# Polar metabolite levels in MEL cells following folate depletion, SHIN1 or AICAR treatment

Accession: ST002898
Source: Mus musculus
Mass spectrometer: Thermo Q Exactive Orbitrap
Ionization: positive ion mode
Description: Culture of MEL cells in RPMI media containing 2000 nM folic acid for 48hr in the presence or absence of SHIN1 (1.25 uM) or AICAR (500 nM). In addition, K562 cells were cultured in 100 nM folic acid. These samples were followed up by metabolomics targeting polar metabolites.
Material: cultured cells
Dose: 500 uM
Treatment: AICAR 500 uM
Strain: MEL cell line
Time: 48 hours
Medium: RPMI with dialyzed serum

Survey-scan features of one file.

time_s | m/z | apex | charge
1022 | 75.055 | 1.1e6 | -
1033 | 128.954 | 1.8e6 | -
1036 | 143.040 | 4.7e5 | -
1036 | 147.169 | 3.3e5 | -
1036 | 105.066 | 2.8e5 | -
1046 | 171.113 | 1.1e6 | -
1048 | 165.087 | 9.1e5 | 1
1049 | 250.051 | 5.0e5 | 1
1049 | 203.223 | 3.2e5 | -
1055 | 140.972 | 4.8e5 | -
1056 | 166.975 | 3.1e5 | -
1058 | 128.947 | 9.0e5 | -
1058 | 180.964 | 4.0e5 | -
1058 | 128.945 | 2.9e5 | -
1059 | 212.033 | 8.9e5 | -
1059 | 128.914 | 3.4e5 | -
1059 | 128.947 | 2.9e5 | -
1061 | 484.896 | 3.1e5 | -
1062 | 128.992 | 4.8e5 | -
1064 | 128.948 | 1.6e6 | -
1064 | 128.961 | 5.8e5 | -
1068 | 130.958 | 1.7e6 | -
1068 | 968.777 | 9.3e5 | -
1068 | 811.804 | 8.5e5 | -
1068 | 274.936 | 8.5e5 | -
1068 | 528.857 | 8.2e5 | -
1068 | 128.915 | 7.9e5 | -
1068 | 550.839 | 7.7e5 | -
1068 | 413.874 | 6.6e5 | -
1068 | 802.784 | 6.1e5 | -
1068 | 517.866 | 5.8e5 | -
1068 | 633.851 | 5.7e5 | -
1068 | 360.878 | 5.5e5 | -
1068 | 950.740 | 4.9e5 | -
1068 | 740.785 | 4.0e5 | -
1068 | 444.874 | 3.2e5 | -
1068 | 739.314 | 3.2e5 | -
1068 | 128.970 | 2.9e5 | -
1068 | 897.757 | 2.7e5 | -
1068 | 102.974 | 2.5e5 | -
1069 | 212.936 | 2.0e6 | -
1069 | 782.775 | 1.8e6 | -
1069 | 906.777 | 1.7e6 | -
1069 | 694.848 | 1.4e6 | -
1069 | 539.848 | 1.3e6 | -
1069 | 698.766 | 1.3e6 | -
1069 | 643.839 | 1.3e6 | -
1069 | 128.960 | 1.2e6 | -
1069 | 884.795 | 1.2e6 | -
1069 | 610.866 | 1.2e6 | 1
1069 | 435.855 | 1.2e6 | 1
1069 | 780.803 | 1.2e6 | -
1069 | 769.812 | 1.1e6 | 1
1069 | 727.821 | 1.1e6 | -
1069 | 665.821 | 1.0e6 | -
1069 | 623.829 | 9.9e5 | -
1069 | 393.864 | 9.1e5 | -
1069 | 928.759 | 9.0e5 | -
1069 | 707.812 | 8.5e5 | -
1069 | 634.820 | 8.3e5 | -
1069 | 718.802 | 8.2e5 | -
1069 | 590.857 | 6.8e5 | -
1069 | 274.895 | 6.5e5 | -
1069 | 583.811 | 5.8e5 | -
1069 | 917.768 | 5.5e5 | -
1069 | 645.810 | 5.2e5 | -
1069 | 487.868 | 4.6e5 | -
1069 | 855.767 | 4.2e5 | -
1069 | 625.788 | 3.9e5 | -
1069 | 91.717 | 3.0e5 | -
1069 | 488.869 | 3.0e5 | -
1069 | 655.331 | 3.0e5 | -
1069 | 689.775 | 2.8e5 | -
1069 | 728.322 | 2.5e5 | -
1071 | 864.785 | 8.1e5 | -
1071 | 605.793 | 7.3e5 | -
1071 | 749.803 | 7.3e5 | -
1071 | 656.803 | 7.2e5 | -
1071 | 853.794 | 7.0e5 | -
1071 | 895.786 | 6.2e5 | -
1071 | 990.759 | 5.8e5 | -
1071 | 866.758 | 5.7e5 | -
1071 | 448.851 | 5.6e5 | -
1071 | 948.766 | 5.4e5 | -
1071 | 667.794 | 5.4e5 | -
1071 | 848.721 | 4.0e5 | -
1071 | 937.776 | 3.4e5 | -
1071 | 615.814 | 3.3e5 | -
1071 | 531.833 | 3.1e5 | -
1071 | 711.757 | 2.9e5 | -
1071 | 697.322 | 2.6e5 | -
1072 | 128.948 | 2.1e6 | -
1072 | 354.895 | 1.9e6 | -
1072 | 833.786 | 7.0e5 | -
1072 | 954.686 | 6.3e5 | -
1072 | 488.840 | 5.6e5 | -
1072 | 687.802 | 4.9e5 | -
1072 | 910.723 | 4.0e5 | -
1072 | 751.775 | 3.6e5 | -
1072 | 677.814 | 3.6e5 | 1
1072 | 870.703 | 3.2e5 | -
1072 | 823.797 | 3.1e5 | -
1073 | 612.838 | 1.3e6 | -
1073 | 696.821 | 1.1e6 | -
1073 | 844.776 | 1.1e6 | -
1073 | 497.856 | 9.9e5 | 1
1073 | 826.740 | 9.9e5 | -
1073 | 499.829 | 8.8e5 | -
1073 | 875.776 | 8.5e5 | -
1073 | 791.794 | 7.9e5 | -
1073 | 758.821 | 7.7e5 | -
1073 | 466.842 | 6.8e5 | -
1073 | 813.776 | 6.0e5 | -
1073 | 455.865 | 5.1e5 | -
1073 | 932.705 | 5.0e5 | -
1073 | 886.766 | 4.5e5 | -
1073 | 907.780 | 3.1e5 | -
1073 | 959.758 | 3.1e5 | -
1073 | 91.717 | 3.0e5 | -
1073 | 822.742 | 2.9e5 | -
1073 | 862.811 | 2.7e5 | -
1073 | 888.741 | 2.6e5 | -
1073 | 866.726 | 2.6e5 | -
1073 | 663.848 | 2.4e5 | -
1075 | 800.812 | 2.0e6 | 1
1075 | 760.794 | 1.8e6 | -
1075 | 804.759 | 1.6e6 | 1
1075 | 764.739 | 1.5e6 | -
1075 | 581.839 | 1.4e6 | -
1075 | 358.918 | 1.3e6 | -
1075 | 601.848 | 1.2e6 | -
1075 | 541.820 | 1.2e6 | -
1075 | 398.885 | 1.1e6 | 1
1075 | 685.829 | 1.1e6 | -
1075 | 559.856 | 1.1e6 | -
1075 | 742.758 | 1.0e6 | -
1075 | 519.840 | 9.3e5 | -
1075 | 674.838 | 8.9e5 | -
1075 | 603.820 | 8.2e5 | -
1075 | 466.856 | 7.9e5 | 1
1075 | 778.831 | 7.5e5 | -
1075 | 561.829 | 6.9e5 | -
1075 | 729.794 | 5.5e5 | -
1075 | 842.803 | 5.4e5 | -
1075 | 477.846 | 5.3e5 | -
1075 | 442.901 | 4.9e5 | -
1075 | 771.784 | 4.3e5 | -
1075 | 613.340 | 4.1e5 | -
1075 | 746.799 | 4.0e5 | -
1075 | 709.784 | 3.7e5 | -
1075 | 644.340 | 3.6e5 | -
1075 | 475.874 | 3.5e5 | -
1075 | 634.850 | 2.5e5 | -
1075 | 286.928 | 2.5e5 | -
1075 | 768.780 | 2.5e5 | -
1076 | 464.858 | 4.4e5 | -
1076 | 465.887 | 4.3e5 | -
1076 | 625.788 | 4.0e5 | -
1076 | 788.790 | 3.5e5 | -
1076 | 485.833 | 3.2e5 | -
1076 | 793.766 | 2.5e5 | -
1078 | 78.956 | 1.2e6 | -
1078 | 699.796 | 2.7e5 | -
1078 | 413.860 | 5.7e5 | -
1079 | 234.906 | 6.8e5 | -
1079 | 631.816 | 3.4e5 | -
1079 | 735.808 | 3.3e5 | -
1079 | 820.732 | 3.1e5 | -
1079 | 777.798 | 3.0e5 | -
1079 | 128.942 | 2.9e5 | -
1079 | 91.717 | 2.4e5 | -
1079 | 505.843 | 2.4e5 | -
1081 | 674.748 | 7.7e5 | -
1081 | 651.826 | 4.6e5 | -
1081 | 589.826 | 4.4e5 | -
1081 | 662.817 | 3.8e5 | -
1081 | 600.816 | 3.4e5 | -
1081 | 454.833 | 3.2e5 | -
1081 | 620.825 | 3.1e5 | -
1081 | 640.834 | 2.6e5 | -
1081 | 830.781 | 2.5e5 | -
1081 | 872.771 | 2.4e5 | -
1082 | 128.949 | 2.0e6 | -
1082 | 693.816 | 4.5e5 | -
1082 | 673.807 | 3.9e5 | -
1082 | 516.834 | 3.5e5 | -
1082 | 684.798 | 3.4e5 | -
1082 | 704.807 | 3.2e5 | -
1082 | 682.825 | 2.6e5 | -
1082 | 567.843 | 2.6e5 | -
1083 | 714.767 | 6.6e5 | -
1083 | 128.915 | 5.1e5 | -
1083 | 609.834 | 3.1e5 | -
1083 | 780.714 | 2.9e5 | -
1083 | 714.740 | 2.7e5 | -
1083 | 547.835 | 2.6e5 | -
1085 | 568.785 | 2.0e6 | 1
1085 | 502.813 | 2.0e6 | 1
1085 | 480.857 | 1.7e6 | 1
1085 | 502.839 | 1.4e6 | -
